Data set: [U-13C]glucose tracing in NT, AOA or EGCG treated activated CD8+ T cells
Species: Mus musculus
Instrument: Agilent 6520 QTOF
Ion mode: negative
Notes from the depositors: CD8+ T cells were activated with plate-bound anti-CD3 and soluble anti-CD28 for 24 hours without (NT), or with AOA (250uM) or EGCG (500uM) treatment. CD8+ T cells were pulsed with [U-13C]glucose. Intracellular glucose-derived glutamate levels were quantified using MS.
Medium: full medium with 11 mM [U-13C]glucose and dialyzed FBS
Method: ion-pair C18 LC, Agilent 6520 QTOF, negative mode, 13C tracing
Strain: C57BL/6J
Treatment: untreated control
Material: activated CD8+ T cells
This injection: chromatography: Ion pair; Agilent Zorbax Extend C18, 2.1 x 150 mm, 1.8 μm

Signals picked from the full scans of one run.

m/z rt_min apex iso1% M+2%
305.008 3.30 2.8e3 - -
391.006 3.30 2.5e3 - -
401.011 3.30 2.4e3 - -
441.013 3.30 1.7e3 - -
245.991 3.30 1.4e3 - -
545.015 3.30 1.3e3 - -
385.009 3.31 2.0e3 - -
491.014 3.31 1.6e3 - -
132.922 3.31 2.6e3 - -
237.003 3.31 2.0e3 - -
469.016 3.31 1.9e3 - -
447.013 3.31 1.9e3 - -
483.017 3.31 1.7e3 - -
186.997 3.31 1.4e3 - -
309.000 3.32 4.4e3 - -
321.009 3.32 2.4e3 - -
405.008 3.32 2.1e3 - -
435.012 3.32 2.1e3 - -
407.008 3.32 1.8e3 - -
507.014 3.32 1.4e3 - -
511.017 3.32 1.3e3 - -
295.013 3.32 2.7e3 - -
437.014 3.32 2.4e3 - -
455.014 3.32 2.3e3 - -
497.019 3.32 1.7e3 - -
233.004 3.32 1.5e3 - -
529.020 3.32 1.5e3 - -
523.016 3.32 1.4e3 - -
323.009 3.32 3.4e3 - -
317.010 3.32 2.7e3 - -
375.004 3.32 2.3e3 - -
353.008 3.32 2.2e3 - -
331.003 3.32 2.2e3 - -
419.013 3.32 2.2e3 - -
263.000 3.32 2.1e3 - -
242.996 3.32 1.8e3 - -
142.995 3.32 1.6e3 - -
92.995 3.32 1.5e3 - -
547.022 3.32 1.3e3 - -
273.013 3.33 3.2e3 - -
325.001 3.33 2.7e3 - -
287.001 3.33 2.6e3 - -
281.009 3.33 2.1e3 - -
519.019 3.33 1.7e3 - -
351.006 3.33 2.8e3 - -
180.992 3.33 2.6e3 - -
389.007 3.33 2.0e3 - -
283.007 3.33 2.0e3 - -
271.009 3.33 1.9e3 - -
293.001 3.33 1.9e3 - -
531.004 3.34 1.7e3 - -
425.014 3.34 1.7e3 - -
319.002 3.34 2.9e3 - -
257.003 3.34 2.7e3 - -
337.011 3.34 2.6e3 19 -
365.012 3.34 2.0e3 - -
409.009 3.34 1.9e3 - -
471.012 3.34 1.8e3 - -
242.998 3.34 1.6e3 - -
264.009 3.34 1.4e3 - -
521.016 3.34 1.3e3 - -
341.005 3.34 3.5e3 - -
268.999 3.34 3.2e3 - -
313.008 3.34 2.4e3 - -
423.013 3.34 2.1e3 - -
255.007 3.34 1.8e3 - -
407.012 3.34 1.6e3 - -
217.011 3.34 1.5e3 - -
281.008 3.35 2.1e3 - -
345.003 3.35 2.1e3 - -
202.999 3.35 1.7e3 - -
241.007 3.35 4.0e3 - -
327.002 3.35 2.6e3 - -
361.006 3.35 2.4e3 - -
146.020 3.35 2.3e3 - -
463.013 3.35 1.7e3 - -
411.014 3.35 1.6e3 - -
160.059 3.35 1.4e3 - -
453.012 3.36 2.0e3 - -
507.014 3.36 1.5e3 - -
175.006 3.36 1.4e3 - -
305.011 3.36 2.9e3 - -
407.006 3.36 2.0e3 - -
457.013 3.36 1.9e3 30 -
211.000 3.36 1.7e3 - -
151.001 3.36 1.4e3 - -
218.993 3.37 2.8e3 - -
451.014 3.37 2.1e3 - -
375.009 3.37 2.0e3 - -
220.996 3.37 2.0e3 - -
359.003 3.37 2.8e3 - -
238.993 3.37 2.6e3 - -
228.997 3.37 2.5e3 - -
253.001 3.37 2.3e3 - -
465.015 3.37 2.0e3 - -
225.001 3.37 2.5e3 - -
411.009 3.37 2.1e3 - -
175.005 3.37 1.8e3 - -
287.005 3.38 2.7e3 - -
168.993 3.38 2.6e3 - -
329.005 3.38 2.2e3 - -
499.014 3.38 1.5e3 27 -
461.013 3.38 1.5e3 - -
561.021 3.38 1.3e3 - -
241.004 3.38 3.5e3 - -
326.030 3.38 2.3e3 - -
347.004 3.38 2.1e3 - -
261.002 3.38 1.6e3 - -
511.014 3.38 1.4e3 - -
233.008 3.38 1.4e3 - -
115.920 3.39 3.2e3 - -
441.009 3.39 2.1e3 - -
371.008 3.39 2.0e3 - -
485.013 3.39 1.6e3 - -
293.006 3.39 1.5e3 - -
533.016 3.39 1.5e3 - -
341.006 3.39 3.6e3 - -
301.006 3.39 3.1e3 - -
325.005 3.39 2.6e3 - -
231.002 3.39 1.9e3 - -
255.010 3.39 1.9e3 - -
495.016 3.39 1.7e3 - -
217.016 3.39 1.4e3 - -
580.997 3.39 1.4e3 - -
223.006 3.39 2.7e3 - -
335.007 3.39 2.2e3 - -
415.015 3.39 2.2e3 - -
421.010 3.39 2.1e3 - -
263.004 3.39 2.1e3 - -
220.998 3.39 2.1e3 - -
395.014 3.39 2.0e3 - -
563.015 3.39 1.3e3 - -
307.003 3.40 2.9e3 - -
333.010 3.40 2.8e3 - -
345.007 3.40 2.5e3 - -
234.004 3.40 2.4e3 - -
423.008 3.40 2.4e3 - -
205.008 3.40 1.7e3 - -
215.000 3.40 1.4e3 - -
549.012 3.40 1.3e3 - -
299.011 3.40 2.9e3 - -
274.999 3.40 2.5e3 - -
377.006 3.40 2.0e3 - -
447.131 3.40 1.6e3 - -
89.005 3.41 4.4e3 - -
135.971 3.41 3.4e3 - -
303.006 3.41 2.0e3 - -
473.012 3.41 1.9e3 - -
467.011 3.41 1.9e3 - -
479.016 3.41 1.6e3 - -
527.026 3.41 1.6e3 - -
148.026 3.41 3.5e3 - -
405.013 3.41 2.4e3 22 72
212.996 3.41 2.3e3 - -
569.021 3.41 1.5e3 - -
162.998 3.41 3.6e3 - -
347.009 3.41 2.1e3 - -
429.014 3.41 1.9e3 - -
238.998 3.42 2.1e3 - -
313.013 3.42 2.0e3 - -
501.017 3.42 1.7e3 - -
477.025 3.42 1.7e3 - -
269.001 3.42 3.2e3 - -
192.997 3.42 2.7e3 - -
483.020 3.42 1.7e3 - -
88.009 3.42 1.3e3 - -
565.020 3.42 1.3e3 - -
413.015 3.43 2.3e3 - -
275.000 3.43 2.0e3 - -
278.997 3.43 1.9e3 - -
491.014 3.43 1.6e3 - -
142.994 3.43 1.5e3 - -
351.008 3.43 3.1e3 - -
387.013 3.43 2.3e3 - -
263.005 3.43 2.3e3 - -
207.007 3.43 1.7e3 - -
543.017 3.43 1.3e3 - -
333.013 3.43 2.8e3 - -
365.015 3.43 1.9e3 - -
101.933 3.43 1.9e3 - -
515.019 3.43 1.9e3 - -
271.008 3.43 1.7e3 - -
319.005 3.44 3.0e3 15 -
191.010 3.44 2.4e3 - -
229.000 3.44 2.2e3 - -
393.008 3.44 2.0e3 - -
255.010 3.44 2.0e3 - -
439.011 3.44 1.9e3 - -
293.006 3.44 1.8e3 - -
483.018 3.44 1.7e3 - -
461.021 3.44 1.4e3 - -
521.016 3.44 1.3e3 - -
180.995 3.44 2.9e3 - -
419.014 3.44 2.3e3 - -
345.013 3.44 2.1e3 - -
210.998 3.44 1.5e3 - -
369.008 3.45 2.5e3 - -
207.004 3.45 1.9e3 - -
443.013 3.45 1.9e3 - -
261.006 3.45 1.6e3 - -
293.000 3.45 1.6e3 - -
511.022 3.45 1.5e3 - -
485.019 3.45 1.5e3 - -
305.008 3.45 2.5e3 - -
505.018 3.45 1.9e3 - -
165.003 3.45 1.9e3 - -
118.992 3.45 3.9e3 - -
170.993 3.45 2.6e3 - -
218.996 3.45 2.5e3 - -
409.012 3.45 2.2e3 - -
139.002 3.45 2.0e3 - -
271.011 3.45 1.7e3 - -
545.020 3.45 1.6e3 - -
581.002 3.45 1.5e3 - -
539.019 3.45 1.3e3 - -
355.011 3.46 3.0e3 - -
343.006 3.46 2.5e3 - -
133.008 3.46 2.4e3 - -
146.018 3.46 2.4e3 - -
313.010 3.46 1.9e3 - -
213.002 3.46 1.8e3 - -
565.025 3.46 1.4e3 - -
215.005 3.46 1.3e3 - -
317.011 3.46 3.4e3 - -
315.007 3.46 2.2e3 - -
397.011 3.46 2.1e3 - -
162.992 3.47 4.1e3 - -
419.014 3.47 2.3e3 - -
487.017 3.47 2.1e3 - -
407.011 3.47 1.9e3 - -
134.962 3.47 1.7e3 - -
116.003 3.47 1.6e3 - -
571.022 3.47 1.3e3 - -
252.999 3.47 2.8e3 - -
238.992 3.47 2.5e3 - -
327.009 3.47 2.3e3 - -
281.008 3.47 2.6e3 - -
283.005 3.47 2.1e3 - -
134.052 3.47 1.6e3 - -
471.020 3.47 1.4e3 - -
563.021 3.47 1.4e3 - -
201.006 3.47 1.3e3 - -
311.007 3.48 2.0e3 - -
429.017 3.48 1.9e3 - -
541.026 3.48 1.4e3 - -
295.023 3.48 3.6e3 - -
395.013 3.48 2.1e3 - -
242.997 3.48 1.7e3 - -
301.004 3.49 2.8e3 21 -
247.002 3.49 2.7e3 - -
264.999 3.49 2.6e3 - -
379.006 3.49 2.2e3 - -
180.998 3.49 2.1e3 - -
523.017 3.49 2.0e3 20 -
499.010 3.49 1.7e3 - -
160.059 3.49 1.4e3 - -
533.022 3.49 1.4e3 - -
381.012 3.49 3.0e3 25 -
251.008 3.49 2.1e3 - -
159.031 3.49 2.1e3 - -
202.999 3.49 2.0e3 - -
461.014 3.49 1.6e3 - -
529.020 3.49 1.5e3 - -
561.019 3.49 1.3e3 - -
231.009 3.50 2.0e3 - -
415.010 3.50 1.9e3 - -
255.006 3.50 1.9e3 - -
313.015 3.50 2.2e3 - -
417.010 3.50 2.1e3 - -
315.011 3.50 2.0e3 - -
447.017 3.50 1.9e3 - -
389.012 3.50 1.8e3 - -
258.079 3.50 1.7e3 - -
549.018 3.50 1.3e3 - -
351.011 3.50 2.5e3 23 -
114.998 3.50 2.4e3 - -
463.019 3.50 2.4e3 - -
527.022 3.50 1.7e3 - -
263.010 3.50 1.6e3 - -
211.003 3.50 1.5e3 - -
273.013 3.51 2.6e3 - -
363.013 3.51 2.5e3 - -
369.009 3.51 2.5e3 - -
477.021 3.51 2.2e3 - -
421.008 3.51 1.7e3 - -
517.016 3.51 1.5e3 - -
537.020 3.51 1.5e3 - -
511.014 3.51 1.4e3 - -
229.000 3.51 2.3e3 - -
507.019 3.51 1.6e3 - -
165.009 3.51 1.5e3 - -
503.013 3.51 1.4e3 - -
630.997 3.51 1.3e3 - -
441.016 3.52 2.0e3 - -
278.998 3.52 2.0e3 - -
427.019 3.52 1.9e3 - -
465.018 3.52 1.9e3 - -
483.017 3.52 1.8e3 - -
265.147 3.52 1.8e3 - -
453.017 3.52 1.6e3 - -
135.007 3.52 1.4e3 - -
565.021 3.52 1.3e3 - -
289.009 3.52 2.4e3 - -
383.011 3.52 2.3e3 - -
481.010 3.52 2.3e3 - -
531.008 3.52 2.0e3 - -
311.011 3.52 2.0e3 - -
353.006 3.52 1.9e3 - -
559.024 3.52 1.6e3 - -
201.005 3.52 1.3e3 - -
331.012 3.53 2.7e3 - -
172.041 3.53 2.2e3 - -
391.009 3.53 2.1e3 - -
389.011 3.53 2.1e3 - -
385.007 3.53 2.1e3 26 -
257.002 3.53 2.0e3 - -
403.011 3.53 1.9e3 24 -
551.021 3.53 1.5e3 - -
226.008 3.53 1.3e3 - -
223.007 3.53 2.1e3 - -
409.013 3.53 2.0e3 - -
271.006 3.53 1.6e3 - -
503.019 3.53 1.6e3 - -
533.016 3.53 1.4e3 - -
151.000 3.53 1.3e3 - -
495.021 3.54 2.1e3 - -
170.996 3.54 2.0e3 - -
407.010 3.54 1.9e3 - -
233.005 3.54 1.5e3 - -
251.005 3.54 2.3e3 - -
238.990 3.54 2.3e3 - -
347.007 3.54 2.1e3 - -
303.005 3.54 2.0e3 - -
443.014 3.54 2.0e3 - -
541.017 3.54 1.5e3 - -
539.023 3.54 1.3e3 - -
299.014 3.55 3.2e3 - -
413.017 3.55 2.5e3 - -
449.011 3.55 2.4e3 23 -
497.014 3.55 1.5e3 - -
162.996 3.55 3.2e3 - -
337.010 3.55 2.6e3 - -
287.004 3.55 2.4e3 - -
419.009 3.55 2.1e3 - -
397.010 3.55 2.0e3 - -
469.018 3.55 2.0e3 - -
345.009 3.55 1.9e3 - -
213.006 3.55 1.9e3 - -
283.011 3.55 1.9e3 - -
457.015 3.55 1.9e3 - -
489.016 3.55 1.6e3 - -
165.011 3.55 1.6e3 - -
549.017 3.55 1.4e3 - -
281.013 3.56 2.3e3 - -
333.011 3.56 2.2e3 - -
193.001 3.56 2.0e3 - -
411.013 3.56 2.0e3 28 -
513.018 3.56 2.0e3 - -
427.017 3.56 1.9e3 - -
255.007 3.56 1.9e3 - -
521.019 3.56 1.5e3 - -
547.020 3.56 1.5e3 - -
135.009 3.56 1.3e3 - -
253.000 3.56 2.7e3 - -
417.013 3.56 2.2e3 - -
327.011 3.56 2.2e3 - -
451.015 3.56 2.1e3 - -
303.008 3.56 1.9e3 - -
435.011 3.56 1.9e3 29 -
409.017 3.56 1.8e3 - -
231.015 3.56 1.8e3 - -
519.020 3.56 1.8e3 - -
453.012 3.56 1.6e3 - -
220.997 3.56 1.9e3 - -
219.000 3.56 1.8e3 - -
199.016 3.56 1.4e3 - -
185.007 3.57 3.1e3 - -
331.016 3.57 2.4e3 - -
445.018 3.57 2.3e3 - -
433.015 3.57 2.1e3 - -
401.010 3.57 2.1e3 - -
287.008 3.57 2.1e3 - -
283.008 3.57 1.8e3 - -
465.019 3.57 1.7e3 - -
233.002 3.57 1.5e3 - -
261.008 3.57 1.3e3 - -
371.008 3.57 2.0e3 - -
439.011 3.57 1.7e3 - -
207.006 3.57 1.6e3 - -
189.034 3.58 2.1e3 - -
473.015 3.58 2.0e3 - -
375.007 3.58 1.9e3 - -
461.014 3.58 1.7e3 - -
511.018 3.58 1.5e3 - -
322.076 3.58 1.4e3 - -
553.022 3.58 1.3e3 - -
267.009 3.58 4.2e3 - -
238.995 3.58 2.1e3 - -
421.014 3.58 1.8e3 - -
175.014 3.58 1.7e3 - -
